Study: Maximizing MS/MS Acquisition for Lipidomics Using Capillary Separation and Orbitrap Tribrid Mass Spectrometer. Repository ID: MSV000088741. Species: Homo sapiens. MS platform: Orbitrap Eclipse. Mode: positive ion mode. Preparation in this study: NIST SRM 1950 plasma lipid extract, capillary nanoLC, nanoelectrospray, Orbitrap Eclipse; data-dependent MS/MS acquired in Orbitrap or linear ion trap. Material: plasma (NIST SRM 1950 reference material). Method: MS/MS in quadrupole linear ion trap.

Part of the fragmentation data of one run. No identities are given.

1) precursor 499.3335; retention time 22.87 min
strong (>30%): 443.265
medium (5-30%): 387.153
weak (<5%): 184.023 481.337

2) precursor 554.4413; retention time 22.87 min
strong (>30%): 443.302 499.387
weak (<5%): 138.029 387.154

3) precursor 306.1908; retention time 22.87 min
strong (>30%): 99.077
medium (5-30%): 56.944 68.957 80.924 95.054 113.041 129.028 145.065 164.068 165.024 264.248
weak (<5%): 71.027 96.930 142.934

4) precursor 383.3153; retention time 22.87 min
strong (>30%): 66.999 71.042 81.041 83.076 85.104 95.127 97.078 123.139 131.058 327.193
medium (5-30%): 56.962 69.026 99.089 111.067 113.062 121.090 135.126 137.129 161.020 170.964 172.927 187.107 196.982 212.943 247.238 267.209 355.210 365.223

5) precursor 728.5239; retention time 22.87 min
strong (>30%): 184.033
medium (5-30%): 185.017 286.268
weak (<5%): 86.055

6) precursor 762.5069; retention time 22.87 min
strong (>30%): 183.990 621.530
medium (5-30%): 86.106 185.134 186.130 579.549
weak (<5%): 146.865 703.492

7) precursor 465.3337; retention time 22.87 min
strong (>30%): 97.080 360.935 361.979 409.399 431.947 447.328
medium (5-30%): 56.912 66.987 68.964 70.977 73.027 81.052 83.047 94.987 109.091 141.103 149.027 168.008 180.955 225.933 249.202 343.095 344.044 359.958 410.095 430.487 432.362 439.958

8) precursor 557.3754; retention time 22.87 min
strong (>30%): 307.146 363.077 363.430 419.275 445.273 501.396
medium (5-30%): 80.941 86.060 89.070 99.095 109.134 135.119 267.236 283.252 311.201 315.169 341.118 387.166 389.296 444.288 445.805 475.206 475.558 487.860 500.224 511.343 525.083 539.456

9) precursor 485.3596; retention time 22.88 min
strong (>30%): 429.330
medium (5-30%): 102.030 184.137 202.057 317.288 373.303

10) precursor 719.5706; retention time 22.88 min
strong (>30%): 146.943 184.049 573.526 595.533
medium (5-30%): 81.096
weak (<5%): 185.039

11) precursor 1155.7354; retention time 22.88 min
strong (>30%): 522.605
medium (5-30%): 256.318 274.176 284.316 504.546 540.662
weak (<5%): 916.808

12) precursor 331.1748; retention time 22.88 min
strong (>30%): 98.945
medium (5-30%): 56.968 69.032 70.946 72.995 81.096 85.021 90.947 95.019 97.028 107.993 109.111 121.012 133.141 135.035 147.159 149.144 163.131 164.968 177.124 191.172 204.976 229.053 270.780 271.226 275.195 303.181 313.038

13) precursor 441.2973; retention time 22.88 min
strong (>30%): 99.035 441.294
medium (5-30%): 80.980 109.117 110.106 153.075 159.014 181.082 265.246 352.101 381.249 385.260
weak (<5%): 68.995 83.003 95.031 97.045 111.026 121.006 123.033 127.045 135.058 199.152 315.234 341.211

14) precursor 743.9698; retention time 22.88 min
strong (>30%): 454.807 469.670 496.838 511.787 538.889 620.802
medium (5-30%): 184.111 240.181 298.986 354.836 355.233 358.796 359.206 384.788 399.675 400.741 412.242 412.782 426.881 427.722 429.084 431.363 483.770 490.131 510.881 511.221 525.840 578.827

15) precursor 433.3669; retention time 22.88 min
strong (>30%): 57.012 68.981 71.063 83.046 85.103 111.125 119.068 120.097 135.072 151.063 166.982
medium (5-30%): 81.048 95.072 109.100 123.130 125.109 136.109 137.175 139.096 141.132 148.979 163.093 165.153 167.842 177.068 192.998 377.031 415.280

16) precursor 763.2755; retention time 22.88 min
strong (>30%): 184.037 508.034 746.272
medium (5-30%): 69.026 83.082 95.001 109.139 123.077 137.088 185.143 239.084 622.511 703.513
weak (<5%): 70.963 365.198 580.473

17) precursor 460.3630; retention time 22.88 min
strong (>30%): 195.040
medium (5-30%): 149.050 151.024 159.023 167.004 384.418 405.192
weak (<5%): 225.133

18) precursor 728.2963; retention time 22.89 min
strong (>30%): 184.113
medium (5-30%): 185.031 286.333

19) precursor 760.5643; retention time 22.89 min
strong (>30%): 184.115
medium (5-30%): 185.081 186.046 187.056 577.567

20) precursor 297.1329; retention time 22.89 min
strong (>30%): 56.990 68.944 72.987 224.997 226.944
medium (5-30%): 54.965 71.074 74.992 81.031 83.061 85.011 91.098 92.959 97.052 109.082 111.082 121.024 133.097 139.093 143.138 181.117 226.038 228.820 241.066 255.042 279.246 281.097 282.924

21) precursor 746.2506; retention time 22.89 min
strong (>30%): 508.007
medium (5-30%): 71.057 81.065 83.050 94.995 97.045 109.012 184.039 286.238 287.131
weak (<5%): 85.056 123.080

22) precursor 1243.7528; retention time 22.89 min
strong (>30%): 264.280
medium (5-30%): 138.097 146.948 204.136 272.223 476.420 518.544 520.646 527.391 536.506 572.077 574.037 646.845 647.563 719.663 770.522 1006.206
weak (<5%): 252.159 264.738 366.097 502.071 503.219 527.767 596.602 620.276 825.125 829.320 1182.012

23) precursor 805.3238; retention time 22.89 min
strong (>30%): 184.109
medium (5-30%): 185.063 267.192 745.594
weak (<5%): 86.073 622.513

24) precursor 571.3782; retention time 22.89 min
strong (>30%): 431.304 487.301 515.361 527.370
medium (5-30%): 71.003 81.099 83.098 95.050 109.007 111.100 123.109 125.033 133.078 283.248 285.228 375.323 449.309 458.507 459.197 461.334 469.382 471.403 499.430 510.998 514.292 527.759 543.422 553.348

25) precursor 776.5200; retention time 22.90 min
strong (>30%): 184.017 593.479
medium (5-30%): 146.924 185.087 186.083 571.450 717.505

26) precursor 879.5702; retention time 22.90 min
strong (>30%): 305.957 307.080 696.572 879.571
medium (5-30%): 86.011 121.142 146.986 184.182 286.752 445.341 601.382 602.437 602.948 610.398 619.590 674.591 806.424 820.535
weak (<5%): 104.920 287.156 443.366 551.162 574.599 692.380 717.413 719.515 735.644 870.366

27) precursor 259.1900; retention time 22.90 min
strong (>30%): 57.007 69.026 71.003 81.005 83.070 94.982 99.047 101.116 104.990 111.059 121.063 123.028 129.012 147.037 156.997 161.047 175.044 216.832 241.080
medium (5-30%): 59.050 108.991 149.102 159.076 183.992 189.070 196.968 199.058 225.844

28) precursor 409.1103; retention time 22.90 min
strong (>30%): 56.946 228.966 271.004
medium (5-30%): 69.047 71.069 81.044 83.076 97.079 123.089 137.175 210.953 241.081 263.073 297.139 353.116 367.214 391.232
weak (<5%): 119.055 125.100 135.136 167.052 184.983

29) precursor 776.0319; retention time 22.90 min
strong (>30%): 384.758 426.761 468.947 483.829 510.875 514.826 542.831 578.882 606.018 716.112
medium (5-30%): 86.096 184.058 298.993 355.067 399.727 400.654 426.352 441.711 481.883 515.755 526.902 541.896 564.897 565.224 579.261 591.930 593.371 717.402

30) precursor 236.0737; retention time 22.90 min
strong (>30%): 57.070 95.132 140.990 219.024
medium (5-30%): 55.943 58.075 77.018 102.044 105.073 133.136 135.137 179.051 180.090
weak (<5%): 59.011 113.004
